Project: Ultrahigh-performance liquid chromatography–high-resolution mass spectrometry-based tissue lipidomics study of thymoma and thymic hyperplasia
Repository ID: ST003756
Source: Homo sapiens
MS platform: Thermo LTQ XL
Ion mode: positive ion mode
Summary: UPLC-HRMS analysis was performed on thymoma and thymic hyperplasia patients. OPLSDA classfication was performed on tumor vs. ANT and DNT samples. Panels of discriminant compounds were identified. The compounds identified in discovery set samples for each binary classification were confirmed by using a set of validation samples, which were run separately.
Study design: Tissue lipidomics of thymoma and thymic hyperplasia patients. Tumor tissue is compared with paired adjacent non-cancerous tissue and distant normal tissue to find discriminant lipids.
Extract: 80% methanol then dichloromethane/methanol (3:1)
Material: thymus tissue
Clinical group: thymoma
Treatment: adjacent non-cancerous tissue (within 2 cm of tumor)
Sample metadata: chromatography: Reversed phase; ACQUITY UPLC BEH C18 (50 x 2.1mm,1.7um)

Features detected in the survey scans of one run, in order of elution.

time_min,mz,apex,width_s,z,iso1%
15.33,891.702,1.8e4,13,1,58
15.33,715.582,1.3e4,7,1,31
15.33,429.392,9.9e3,40,-,-
15.33,338.331,9.9e3,13,-,-
15.33,731.557,8.5e3,8,1,57
15.34,940.796,6.4e4,14,1,53
15.34,872.709,2.0e4,12,1,41
15.34,817.706,2.0e4,16,-,-
15.34,741.599,9.0e3,8,1,40
15.34,907.676,8.0e3,14,1,48
15.34,757.572,7.9e3,6,1,37
15.34,713.647,7.4e3,13,-,-
15.34,670.633,5.5e3,45,-,-
15.36,764.675,4.9e4,7,1,41
15.36,917.719,2.6e4,14,1,54
15.36,846.693,1.3e4,12,1,55
15.36,933.693,1.2e4,12,1,60
15.36,429.393,1.1e4,9,-,-
15.36,848.289,7.8e3,19,-,-
15.36,870.723,5.3e3,14,-,-
15.37,384.337,2.4e4,24,-,-
15.37,265.008,6.0e3,7,-,-
15.39,762.660,5.4e4,16,1,47
15.39,650.644,5.1e4,7,1,41
15.39,836.732,1.1e4,20,1,57
15.39,980.275,7.9e3,7,1,62
15.39,936.762,7.6e3,37,-,-
15.39,429.540,6.2e3,6,-,-
15.39,793.631,5.8e3,15,-,-
15.41,788.675,4.8e4,14,1,50
15.41,863.751,1.3e4,47,-,-
15.41,384.371,7.9e3,36,-,-
15.41,806.685,7.0e3,22,1,72
15.42,199.988,9.9e3,33,-,-
15.42,385.339,7.4e3,19,-,-
15.42,624.627,6.4e3,36,-,-
15.42,273.494,6.1e3,24,-,-
15.42,962.848,5.8e3,11,-,-
15.44,198.112,1.6e4,18,-,-
15.44,130.086,9.2e3,5,-,-
15.44,265.196,8.8e3,84,-,-
15.44,338.334,8.3e3,4,-,-
15.44,767.613,6.8e3,9,-,-
15.44,385.360,6.1e3,25,-,-
15.44,898.725,6.0e3,18,-,-
15.44,110.060,5.9e3,35,-,-
15.44,195.123,5.2e3,79,-,-
15.45,838.748,6.9e3,29,1,70
15.45,174.128,6.9e3,28,-,-
15.45,339.335,6.5e3,14,-,-
15.47,830.660,1.2e4,7,1,64
15.47,172.133,6.1e3,91,-,-
15.49,842.721,9.1e3,10,-,-
15.49,724.643,6.7e3,8,-,-
15.49,910.718,5.2e3,8,-,-
15.50,864.764,2.6e4,45,1,58
15.50,862.748,2.3e4,47,-,-
15.52,814.691,2.1e4,13,-,-
15.52,175.163,6.7e3,18,-,-
15.54,384.337,2.2e4,9,-,-
15.54,384.366,9.4e3,30,-,-
15.54,964.795,6.0e3,38,-,-
15.55,895.734,1.6e4,41,1,74
15.55,921.751,9.1e3,36,-,-
15.57,919.734,1.6e4,15,-,-
15.57,750.659,8.7e3,15,1,76
15.57,457.399,7.2e3,91,-,-
15.57,867.703,6.4e3,28,-,-
15.58,116.143,6.7e4,132,-,-
15.58,945.829,1.5e4,34,1,22
15.58,894.721,1.3e4,22,-,-
15.58,909.693,8.6e3,23,-,-
15.58,401.373,7.2e3,41,-,-
15.58,123.091,6.1e3,40,-,-
15.60,198.113,1.2e4,16,-,-
15.60,486.470,6.5e3,39,-,-
15.62,917.799,5.3e4,28,-,-
15.62,922.752,5.9e3,29,-,-
15.63,915.783,4.9e4,36,-,-
15.63,893.719,2.0e4,26,-,-
15.65,942.811,3.9e4,17,1,66
15.65,921.310,1.5e4,18,1,83
15.65,102.125,1.1e4,5,-,-
15.65,920.736,1.1e4,14,-,-
15.65,434.323,7.7e3,48,-,-
15.65,116.107,7.5e3,13,-,-
15.65,800.747,6.8e3,10,-,-
15.65,776.674,5.6e3,13,-,-
15.67,123.055,5.4e4,454,-,-
15.67,384.338,1.9e4,6,-,-
15.67,384.331,9.8e3,19,-,-
15.67,935.708,8.5e3,15,-,-
15.68,892.736,1.2e4,15,-,-
15.68,869.720,8.3e3,32,-,-
15.68,384.373,7.2e3,15,-,-
15.68,301.126,6.5e3,33,-,-
15.68,867.723,5.2e3,18,-,-
15.70,712.644,4.3e4,12,1,49
15.70,920.310,1.9e4,16,-,-
15.70,866.779,1.7e4,17,1,46
15.70,767.696,1.2e4,15,-,-
15.70,840.705,1.0e4,19,-,-
15.70,832.715,5.7e3,13,-,-
15.70,858.730,5.7e3,18,-,-
15.71,130.159,2.4e4,56,-,-
15.71,743.614,8.3e3,7,1,48
15.71,413.265,5.8e3,55,-,-
15.71,871.734,5.7e3,13,-,-
15.71,1054.296,5.2e3,9,1,90
15.71,913.724,5.2e3,14,-,-
15.73,892.796,6.1e4,18,-,-
15.73,944.827,1.8e4,43,-,-
15.73,198.116,1.3e4,8,-,-
15.73,897.751,1.1e4,17,1,63
15.73,458.438,8.2e3,59,-,-
15.73,429.521,5.8e3,14,-,-
15.75,918.812,5.5e4,36,1,56
15.75,769.630,1.7e4,8,1,47
15.76,429.391,1.1e4,16,-,-
15.76,785.604,9.7e3,12,1,68
15.76,811.619,8.9e3,12,-,-
15.76,874.722,7.5e3,13,1,60
15.78,795.646,1.4e4,12,1,48
15.78,866.721,1.0e4,21,-,-
15.78,893.749,8.2e3,7,-,-
15.78,894.797,6.6e3,28,-,-
15.80,821.661,2.1e4,11,1,56
15.80,837.635,1.5e4,10,-,-
15.80,947.845,8.4e3,17,1,34
15.80,338.333,6.9e3,10,-,-
15.81,198.119,1.2e4,7,-,-
15.81,338.329,1.1e4,10,-,-
15.81,923.765,7.9e3,15,1,48
15.81,900.741,5.7e3,14,-,-
15.83,893.799,3.0e4,19,-,-
15.85,918.752,1.3e4,17,1,64
15.85,946.842,1.2e4,38,-,-
15.85,384.328,9.0e3,12,-,-
15.86,485.466,1.9e4,80,-,-
15.86,429.420,8.5e3,52,-,-
15.86,838.638,8.5e3,8,-,-
15.86,385.363,5.2e3,41,-,-
15.89,893.740,7.9e3,10,-,-
15.89,911.708,7.7e3,25,1,64
15.89,863.650,7.3e3,18,-,-
15.89,176.107,6.4e3,48,-,-
15.89,726.660,5.4e3,27,-,-
15.91,908.748,2.5e4,15,-,-
15.91,752.675,1.6e4,19,-,-
15.91,115.123,1.4e4,55,-,-
15.91,889.666,8.1e3,14,-,-
15.91,847.676,7.8e3,15,1,63
15.94,899.708,3.1e4,11,1,60
15.94,121.124,9.4e3,18,-,-
15.96,915.682,3.1e4,11,1,63
15.96,994.328,2.1e4,13,1,88
15.96,244.191,1.1e4,29,-,-
15.96,268.076,1.0e4,75,-,-
15.96,874.697,7.7e3,14,-,-
15.96,141.113,7.1e3,20,-,-
15.96,972.799,5.9e3,13,1,63
15.98,189.097,2.8e4,91,-,-
15.98,944.769,2.5e4,7,1,59
15.98,778.691,1.6e4,24,1,66
15.98,909.750,1.6e4,17,-,-
15.98,384.373,1.0e4,19,-,-
15.98,199.985,8.2e3,8,-,-
15.98,885.672,6.8e3,16,1,57
15.98,829.704,5.9e3,9,-,-
15.98,898.773,5.7e3,15,-,-
15.98,1128.314,5.6e3,12,1,79
15.99,324.217,1.1e4,37,-,-
15.99,1130.311,6.2e3,13,1,68
15.99,213.005,6.2e3,90,-,-
16.01,802.763,2.0e4,8,1,59
16.01,847.821,9.7e3,5,1,57
16.01,753.678,7.7e3,13,-,-
16.01,917.690,5.8e3,10,-,-
16.01,890.669,5.6e3,13,-,-
16.02,436.341,2.3e4,75,1,29
16.02,873.692,9.7e3,14,-,-
16.02,895.812,9.0e3,19,-,-
16.02,134.987,7.2e3,22,-,-
16.02,139.058,5.7e3,30,-,-
16.04,429.392,1.1e4,34,-,-
16.06,427.356,7.6e3,12,-,-
16.07,771.644,1.3e4,7,1,64
16.07,804.706,1.1e4,25,-,-
16.07,787.619,7.5e3,9,-,-
16.07,910.755,6.3e3,15,-,-
16.07,883.756,5.8e3,12,-,-
16.07,663.456,5.7e3,18,-,-
16.09,948.800,2.7e4,7,-,-
16.09,926.728,8.4e3,7,-,-
16.09,856.738,7.7e3,18,-,-
16.09,925.724,7.5e3,15,-,-
16.09,682.612,7.0e3,12,-,-
16.09,830.723,6.5e3,16,-,-
16.09,683.615,5.9e3,8,-,-
16.09,862.759,5.2e3,11,-,-
